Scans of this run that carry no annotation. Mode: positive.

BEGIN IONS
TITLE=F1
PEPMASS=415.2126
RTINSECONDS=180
415.2077 999
119.0839 519
88.1116 154
256.9594 123
89.1208 116
354.9033 115
294.9333 105
292.8560 79
354.8820 58
196.9255 43
99.0420 30
91.0559 29
275.2527 25
END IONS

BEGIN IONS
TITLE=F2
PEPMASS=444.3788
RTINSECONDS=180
444.3792 999
59.0631 385
427.3071 46
399.2393 46
324.2433 24
363.3580 24
315.1818 22
217.9616 22
199.0813 21
402.2662 20
384.2534 19
175.9133 13
165.0908 13
143.1058 12
END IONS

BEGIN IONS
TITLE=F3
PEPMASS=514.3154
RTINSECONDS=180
514.3135 999
100.1119 156
119.0826 95
415.2131 90
497.3947 32
403.0408 21
135.0800 16
83.0879 10
512.6810 8
100.1321 7
59.0685 5
END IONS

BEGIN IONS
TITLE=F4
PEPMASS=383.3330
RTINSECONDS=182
323.2245 999
383.3301 711
100.1121 72
309.2073 51
101.1109 40
END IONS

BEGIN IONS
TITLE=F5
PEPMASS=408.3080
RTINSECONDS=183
149.0242 999
408.3068 817
391.2861 600
250.1767 500
195.1219 328
221.1719 288
167.0335 262
266.1700 250
391.3378 151
101.1095 132
248.1569 103
88.1130 92
279.1499 73
406.2973 66
178.1222 66
391.3169 65
362.3133 62
113.1340 58
166.0224 56
249.1695 52
81.0180 49
220.1718 49
391.3574 43
150.0904 40
307.1697 38
266.1879 36
261.1551 35
59.0599 34
END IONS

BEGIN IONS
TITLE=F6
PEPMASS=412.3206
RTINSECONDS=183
275.2574 999
100.1133 868
412.3158 499
395.2950 217
352.3118 195
107.0721 122
83.0867 73
89.0628 72
377.3373 64
88.1151 42
377.2249 36
71.0873 32
END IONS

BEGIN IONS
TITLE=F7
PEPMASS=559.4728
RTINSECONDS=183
559.4653 999
541.4675 79
499.3027 58
499.1743 29
499.3336 22
541.4908 15
59.0621 12
542.3456 8
523.4586 7
477.3183 7
439.1935 7
431.3842 7
END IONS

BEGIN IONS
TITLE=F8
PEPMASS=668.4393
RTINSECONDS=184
608.4966 999
323.2283 652
668.4370 472
310.2148 433
324.2236 431
309.2099 418
569.3825 142
383.2565 136
384.2448 130
100.1140 110
607.4885 79
651.3607 68
59.0625 61
650.4983 51
607.4717 49
341.2355 49
327.2217 48
253.2184 32
END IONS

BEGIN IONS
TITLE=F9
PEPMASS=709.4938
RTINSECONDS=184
608.4881 999
323.2262 834
673.5259 783
608.5041 617
607.4990 595
649.4637 492
324.2265 478
649.4278 369
673.4424 250
668.5232 187
184.0703 161
665.4121 125
651.4202 62
649.3037 61
649.3541 61
347.2985 45
END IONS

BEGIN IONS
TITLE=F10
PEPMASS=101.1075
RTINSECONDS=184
101.1110 999
59.0631 277
84.0906 270
56.0606 170
55.0557 124
83.0025 12
83.0891 12
68.0578 8
END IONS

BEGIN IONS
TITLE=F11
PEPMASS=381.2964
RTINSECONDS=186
381.2968 999
323.2220 186
185.0923 34
143.1565 26
323.1700 22
340.1994 17
138.0489 7
END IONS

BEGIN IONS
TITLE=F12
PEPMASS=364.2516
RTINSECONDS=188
329.2962 999
323.2255 894
347.3057 602
255.2605 131
327.2916 88
253.2500 80
281.1794 60
254.2514 54
273.2695 49
95.0835 34
263.1502 33
END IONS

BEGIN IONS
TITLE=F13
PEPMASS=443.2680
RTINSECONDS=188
323.2258 999
443.2623 622
309.2093 496
383.2474 222
END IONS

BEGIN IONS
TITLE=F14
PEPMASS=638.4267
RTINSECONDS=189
638.4268 999
59.0631 218
621.3148 83
593.3617 76
582.2458 31
621.2943 31
553.2457 27
363.1730 20
419.2360 17
475.3011 15
620.4385 10
184.0708 9
307.1072 8
621.2586 8
581.2226 8
509.1714 7
END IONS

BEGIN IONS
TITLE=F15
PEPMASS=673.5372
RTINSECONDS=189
329.2419 999
673.5286 628
367.2806 173
613.4984 53
389.2617 49
END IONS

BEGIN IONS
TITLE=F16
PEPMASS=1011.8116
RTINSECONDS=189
1011.8083 999
667.5176 920
727.5381 128
309.2104 43
653.5021 30
END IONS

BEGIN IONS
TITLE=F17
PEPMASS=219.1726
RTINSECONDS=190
219.1748 999
98.9764 739
203.1444 235
159.0352 222
158.9989 81
133.1012 61
187.1106 46
54.9899 39
145.0997 36
159.0717 36
105.0701 31
71.9531 27
131.0862 25
175.1440 25
91.0524 24
END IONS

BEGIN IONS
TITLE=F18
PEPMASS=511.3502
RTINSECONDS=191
511.3540 999
59.0645 177
184.0775 53
451.2554 39
125.0001 14
493.3498 10
END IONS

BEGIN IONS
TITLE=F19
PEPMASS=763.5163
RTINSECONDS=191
763.5169 999
727.5438 246
309.2090 135
635.4933 113
383.2469 106
653.4977 99
401.2586 98
616.1761 78
690.4528 56
475.2880 51
580.4239 43
419.2289 41
629.4248 28
746.4130 24
703.4890 23
630.4308 22
420.2100 14
END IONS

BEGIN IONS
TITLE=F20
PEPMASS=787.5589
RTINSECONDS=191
787.5649 999
443.2617 978
727.5463 204
309.2115 183
653.5009 80
667.5067 64
401.2595 54
443.3621 38
443.3296 37
184.0726 34
635.5058 32
END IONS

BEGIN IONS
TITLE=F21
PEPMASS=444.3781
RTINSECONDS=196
444.3811 999
59.0630 499
324.2307 73
399.2496 37
384.2491 29
409.3633 23
100.1112 19
323.2279 19
315.1804 18
427.3013 17
END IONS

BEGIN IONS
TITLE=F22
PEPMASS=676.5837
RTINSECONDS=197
676.5887 999
616.1781 437
100.1127 168
616.4361 80
577.4755 39
559.4722 28
184.0732 14
END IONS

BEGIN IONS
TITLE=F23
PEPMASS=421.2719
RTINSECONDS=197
169.0252 999
421.2735 928
113.0010 255
256.9980 194
338.9702 65
339.2145 52
143.1540 50
280.1625 47
404.3478 42
403.3494 42
223.1653 42
81.0691 38
300.9886 37
71.0855 36
59.0671 35
END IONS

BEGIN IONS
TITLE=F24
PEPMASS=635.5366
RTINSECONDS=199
635.5331 999
355.2162 152
59.0621 110
575.4049 38
575.2524 29
100.1139 26
575.2964 17
573.1791 17
184.0741 16
617.4069 12
573.4174 11
88.1105 11
101.1083 10
337.1977 9
215.1091 7
74.0942 6
562.3870 6
562.2330 6
553.2566 6
END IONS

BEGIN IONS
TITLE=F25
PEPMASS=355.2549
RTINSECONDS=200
294.9216 999
102.0888 488
199.0747 426
190.9078 417
228.1268 365
255.1293 289
235.0374 278
176.1392 240
234.8935 185
100.1140 121
84.0824 111
255.1388 96
234.9162 92
125.0988 67
END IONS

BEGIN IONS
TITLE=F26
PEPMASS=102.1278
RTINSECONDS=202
102.1297 999
60.0473 479
60.0839 193
58.0675 73
74.0993 69
72.0831 20
END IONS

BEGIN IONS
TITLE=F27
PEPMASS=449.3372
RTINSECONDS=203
449.3356 999
59.0628 797
432.3251 65
431.3740 54
283.1482 47
414.3271 46
389.2540 38
366.2106 27
END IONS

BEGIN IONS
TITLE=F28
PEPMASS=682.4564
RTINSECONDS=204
682.4518 999
637.3422 963
665.3439 586
531.2808 158
353.1836 157
119.0866 144
637.2731 137
307.1141 131
59.0649 130
531.2560 125
581.2841 81
441.1939 71
637.2975 69
622.1896 68
429.1924 63
237.1551 63
665.3832 53
411.1623 41
133.0653 35
411.1758 34
608.2739 33
END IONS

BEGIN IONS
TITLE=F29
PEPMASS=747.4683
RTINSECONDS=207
618.3156 999
747.4717 585
506.1891 415
562.2526 411
674.3750 394
730.4488 186
177.0898 112
276.0999 93
438.1984 73
163.1113 37
600.3218 33
178.0899 33
END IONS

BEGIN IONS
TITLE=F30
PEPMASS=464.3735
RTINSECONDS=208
464.3775 999
74.0978 565
429.0877 268
165.0915 260
429.3760 228
341.0146 102
447.1078 85
446.3596 70
149.0247 49
404.3542 30
223.0664 28
147.0700 25
419.3122 25
404.2108 24
386.3343 24
100.1108 23
280.1794 20
177.0939 20
363.2010 19
447.0774 19
446.3099 19
END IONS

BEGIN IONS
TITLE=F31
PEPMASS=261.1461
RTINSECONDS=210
98.9760 999
141.0078 320
99.9801 309
140.0006 258
160.0337 211
159.0324 191
160.0035 169
158.9967 168
141.0405 98
201.0648 91
220.0408 72
220.0937 57
200.0586 54
244.1834 48
233.1272 47
219.0939 46
185.1329 42
220.0618 34
200.0307 33
159.9927 32
END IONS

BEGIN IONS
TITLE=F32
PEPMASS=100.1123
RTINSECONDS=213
55.0575 999
83.0871 771
100.1138 754
53.0415 48
END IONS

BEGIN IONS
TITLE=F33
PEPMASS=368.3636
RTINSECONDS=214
59.0633 999
368.3685 461
281.2006 187
88.1112 149
60.0493 115
351.2354 111
308.1997 104
268.1290 97
225.0923 89
171.1489 58
351.2830 56
83.0937 54
100.1171 45
196.1359 42
183.0948 40
END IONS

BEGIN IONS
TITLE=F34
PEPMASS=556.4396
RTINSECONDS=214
177.0917 999
371.2253 613
539.2791 445
539.3937 307
539.4196 225
496.2494 177
89.0612 104
133.0853 86
538.4595 82
119.0857 77
539.3163 61
496.1879 59
327.2077 48
100.1133 44
133.0657 31
END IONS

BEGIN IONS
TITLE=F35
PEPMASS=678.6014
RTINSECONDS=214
100.1136 999
618.4390 758
184.0711 748
618.1986 404
618.1653 303
618.1811 303
579.4785 293
561.4857 193
101.1146 82
END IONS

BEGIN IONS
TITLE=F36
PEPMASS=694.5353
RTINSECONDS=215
579.5334 999
694.5258 377
END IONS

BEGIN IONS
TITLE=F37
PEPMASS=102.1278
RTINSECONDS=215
102.1296 999
60.0476 666
60.0841 179
58.0682 96
74.0977 67
END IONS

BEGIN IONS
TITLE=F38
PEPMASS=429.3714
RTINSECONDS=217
165.0897 999
88.1128 256
59.0624 86
102.1226 38
END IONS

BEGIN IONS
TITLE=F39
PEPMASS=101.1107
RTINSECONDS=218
101.1099 999
59.0639 313
56.0619 189
84.0908 178
55.0580 111
60.0476 20
83.0913 18
54.0449 10
END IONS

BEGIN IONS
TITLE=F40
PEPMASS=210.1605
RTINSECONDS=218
210.1578 999
126.0660 418
193.1391 394
168.1160 276
175.0943 235
127.9507 201
168.9789 138
168.0766 92
54.9415 79
117.0839 38
59.0593 27
END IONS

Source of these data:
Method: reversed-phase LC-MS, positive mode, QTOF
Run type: pooled QC
Dataset: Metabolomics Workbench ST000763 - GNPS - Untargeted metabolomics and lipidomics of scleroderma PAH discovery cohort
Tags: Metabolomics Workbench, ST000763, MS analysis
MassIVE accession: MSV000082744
